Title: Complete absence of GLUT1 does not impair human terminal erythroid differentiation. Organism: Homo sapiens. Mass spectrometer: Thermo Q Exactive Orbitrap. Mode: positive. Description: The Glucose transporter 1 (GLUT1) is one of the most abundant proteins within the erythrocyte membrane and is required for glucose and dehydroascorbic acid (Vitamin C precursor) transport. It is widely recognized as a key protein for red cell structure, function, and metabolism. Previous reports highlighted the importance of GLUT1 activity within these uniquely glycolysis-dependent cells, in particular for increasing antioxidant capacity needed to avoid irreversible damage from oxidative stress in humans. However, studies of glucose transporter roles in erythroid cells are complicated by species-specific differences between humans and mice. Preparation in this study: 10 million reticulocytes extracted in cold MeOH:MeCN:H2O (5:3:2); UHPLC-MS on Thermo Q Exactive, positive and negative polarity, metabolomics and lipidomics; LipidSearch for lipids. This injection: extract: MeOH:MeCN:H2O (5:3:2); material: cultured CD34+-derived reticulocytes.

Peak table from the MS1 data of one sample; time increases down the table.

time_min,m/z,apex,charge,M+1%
2.91,367.3354,2.3e4,1,33
2.91,415.3291,2.0e4,-,-
2.91,270.2787,1.8e4,-,-
2.91,429.3182,1.4e4,-,-
2.91,281.1645,6.5e3,-,-
2.91,433.2978,5.6e3,-,-
2.91,261.1304,5.3e3,-,-
2.92,399.7634,8.7e3,-,-
2.92,619.3091,6.4e3,-,-
2.93,383.3302,5.7e4,1,32
2.93,747.5116,2.3e4,-,-
2.93,266.1722,2.1e4,-,-
2.93,739.5072,1.1e4,-,-
2.93,128.1070,9.5e3,-,-
2.93,118.0654,8.3e3,-,-
2.93,760.4927,6.3e3,-,-
2.93,748.6157,6.1e3,-,-
2.94,228.1956,2.0e5,1,15
2.94,408.3078,1.7e5,1,23
2.94,226.1799,1.4e5,1,14
2.94,244.1904,1.2e5,-,-
2.94,431.3837,9.8e4,1,27
2.94,209.1534,6.3e4,-,-
2.94,250.1774,4.2e4,-,-
2.94,173.1324,3.6e4,-,-
2.94,198.1851,3.5e4,-,-
2.94,221.1747,3.5e4,-,-
2.94,208.1694,2.7e4,-,-
2.94,191.1428,2.7e4,-,-
2.94,163.1480,2.3e4,-,-
2.94,193.1585,2.3e4,-,-
2.94,211.1690,2.1e4,-,-
2.94,181.1584,1.8e4,-,-
2.94,200.9954,1.2e4,-,-
2.94,872.5350,1.2e4,-,-
2.94,768.4891,8.1e3,-,-
2.94,473.3442,1.2e4,-,-
2.94,399.3252,8.1e3,-,-
2.94,608.3914,7.3e3,-,-
2.94,135.0028,6.9e3,-,-
2.94,111.5220,6.7e3,-,-
2.94,805.0511,5.6e3,-,-
2.95,731.1428,9.6e3,-,-
2.95,77.9995,7.9e3,-,-
2.95,905.4768,6.0e3,-,-
2.95,255.0584,5.7e3,-,-
2.96,326.2837,1.7e4,-,-
2.96,464.1302,6.6e3,-,-
2.96,722.5104,6.5e3,-,-
2.97,686.4377,7.2e4,1,27
2.97,687.1167,1.6e4,-,-
2.97,334.3100,1.3e4,-,-
2.97,520.3555,1.2e4,-,-
2.97,856.5809,8.1e3,-,-
2.97,519.2603,7.6e3,-,-
2.97,788.5530,6.7e3,-,-
2.97,822.6350,6.5e3,-,-
2.97,566.3446,6.2e3,-,-
2.97,231.1431,5.4e3,-,-
2.98,664.4559,4.1e4,1,23
2.98,184.9854,1.1e4,-,-
2.98,423.3461,1.0e4,-,-
2.98,144.1018,1.0e4,-,-
2.98,114.0747,7.1e3,-,-
2.98,411.0931,5.6e3,-,-
2.99,391.3289,8.5e4,1,22
2.99,709.5137,6.3e4,-,-
2.99,116.1436,3.0e4,-,-
2.99,414.4047,2.4e4,-,-
2.99,141.9585,2.1e4,-,-
2.99,122.9642,1.3e4,-,-
2.99,657.7659,1.3e4,-,-
2.99,270.2787,1.2e4,-,-
2.99,357.1464,1.2e4,-,-
2.99,770.5076,6.8e3,-,-
2.99,73.0292,5.3e3,-,-
2.99,788.6702,4.9e3,-,-
2.99,797.5238,4.8e3,-,-
3.00,70.0489,7.8e3,-,-
3.00,570.4568,5.7e3,-,-
3.00,642.7563,1.0e4,-,-
3.00,193.1309,6.6e3,-,-
3.00,172.1523,6.5e3,-,-
3.01,708.5103,1.3e5,-,-
3.01,663.4524,9.0e4,-,-
3.01,328.3204,5.4e4,-,-
3.01,163.9904,5.3e4,-,-
3.01,680.4791,5.1e4,1,50
3.01,154.9901,5.0e4,-,-
3.01,205.0169,3.3e4,-,-
3.01,172.9562,2.5e4,-,-
3.01,109.0227,2.3e4,-,-
3.01,587.5139,1.7e4,-,-
3.01,609.4954,1.5e4,-,-
3.01,571.4350,1.3e4,-,-
3.01,508.1879,8.0e3,-,-
3.01,137.0248,7.6e3,-,-
3.01,812.5070,7.3e3,-,-
3.01,794.5016,7.2e3,-,-
3.01,271.0935,5.8e3,-,-
3.01,68.9943,5.7e3,-,-
3.01,213.9826,5.5e3,-,-
3.02,182.9850,3.7e4,-,-
3.02,580.3599,3.5e4,1,34
3.02,593.4169,3.3e4,1,52
3.02,406.3282,1.8e4,-,-
3.02,710.5172,1.7e4,-,-
3.02,384.3468,1.2e4,-,-
3.02,602.3425,1.1e4,-,-
3.02,131.9298,9.7e3,-,-
3.02,159.9691,9.5e3,-,-
3.02,97.5148,9.4e3,-,-
3.02,257.1354,8.8e3,-,-
3.02,267.1563,7.5e3,-,-
3.02,70.0660,7.3e3,-,-
3.02,107.9672,7.2e3,-,-
3.02,184.1443,7.0e3,-,-
3.02,611.1838,5.5e3,-,-
3.03,409.3306,6.4e4,1,27
3.03,479.2615,1.7e4,-,-
3.03,185.1146,1.2e4,-,-
3.03,111.5222,8.2e3,-,-
3.03,100.5104,6.7e3,-,-
3.03,137.0651,5.4e3,-,-
3.04,431.3126,6.6e4,1,29
3.04,395.3150,5.5e4,1,19
3.04,417.2967,4.0e4,-,-
3.04,454.3884,2.4e4,-,-
3.04,301.1405,8.0e3,-,-
3.04,311.2553,5.9e3,-,-
3.04,371.3153,5.8e3,-,-
3.05,249.1845,2.3e4,-,-
3.05,480.1565,7.1e3,-,-
3.05,146.1175,5.9e3,-,-
3.05,702.4120,5.1e3,-,-
3.06,171.0993,7.7e3,-,-
3.06,385.3458,6.3e4,1,28
3.06,110.5221,2.5e4,-,-
3.07,685.4344,1.6e5,-,-
3.07,564.1958,8.6e4,1,57
3.07,281.0505,3.6e4,-,-
3.07,403.3564,1.6e4,-,-
3.07,138.9952,1.3e4,-,-
3.07,81.0454,7.6e3,-,-
3.07,110.0716,7.3e3,-,-
3.07,240.2319,5.7e3,-,-
3.08,541.1200,1.5e5,1,47
3.08,557.0939,1.4e5,1,46
3.08,425.3383,4.0e4,1,29
3.08,322.0771,2.2e4,-,-
3.08,365.2320,2.1e4,-,-
3.08,406.2584,2.1e4,-,-
3.08,519.1385,2.0e4,1,50
3.08,415.0360,1.4e4,-,-
3.08,254.1567,1.3e4,-,-
3.08,701.4089,1.3e4,-,-
3.08,299.0613,1.1e4,-,-
3.08,341.0173,1.0e4,-,-
3.08,492.3231,9.5e3,-,-
3.08,257.1676,9.2e3,-,-
3.08,503.1068,9.0e3,-,-
3.08,531.3863,8.5e3,-,-
3.08,702.2114,8.0e3,-,-
3.08,141.0715,7.7e3,-,-
3.08,281.1645,7.4e3,-,-
3.08,295.0897,7.4e3,-,-
3.08,223.1803,7.0e3,-,-
3.09,455.3486,8.2e3,-,-
3.09,188.0918,7.9e3,-,-
3.09,148.0966,6.7e3,-,-
3.11,633.1490,2.0e5,1,57
3.11,371.1007,1.9e5,1,28
3.11,223.0634,1.9e5,-,-
3.11,656.2249,1.4e5,1,64
3.11,812.5415,6.9e4,1,48
3.11,355.0694,6.2e4,1,21
3.11,445.1193,5.4e4,1,33
3.11,833.5846,5.4e4,-,-
3.11,790.5603,3.8e4,-,-
3.11,814.5712,3.1e4,-,-
3.11,838.5554,2.9e4,1,66
3.11,816.5799,2.8e4,1,35
3.11,769.5903,2.7e4,-,-
3.11,748.5258,2.6e4,-,-
3.11,767.5761,2.4e4,-,-
3.11,796.5448,2.4e4,-,-
3.11,248.0585,2.2e4,-,-
3.11,858.5814,2.1e4,-,-
3.11,821.5245,2.0e4,-,-
3.11,224.0623,2.0e4,-,-
3.11,772.5488,1.8e4,-,-
3.11,619.5267,1.6e4,-,-
3.11,225.0601,1.6e4,-,-
3.11,798.6275,1.5e4,-,-
3.11,798.5610,1.2e4,-,-
3.11,824.6497,1.1e4,-,-
3.11,642.5779,9.3e3,-,-
3.11,905.4767,9.0e3,-,-
3.11,763.6030,8.9e3,-,-
3.11,748.6156,7.8e3,-,-
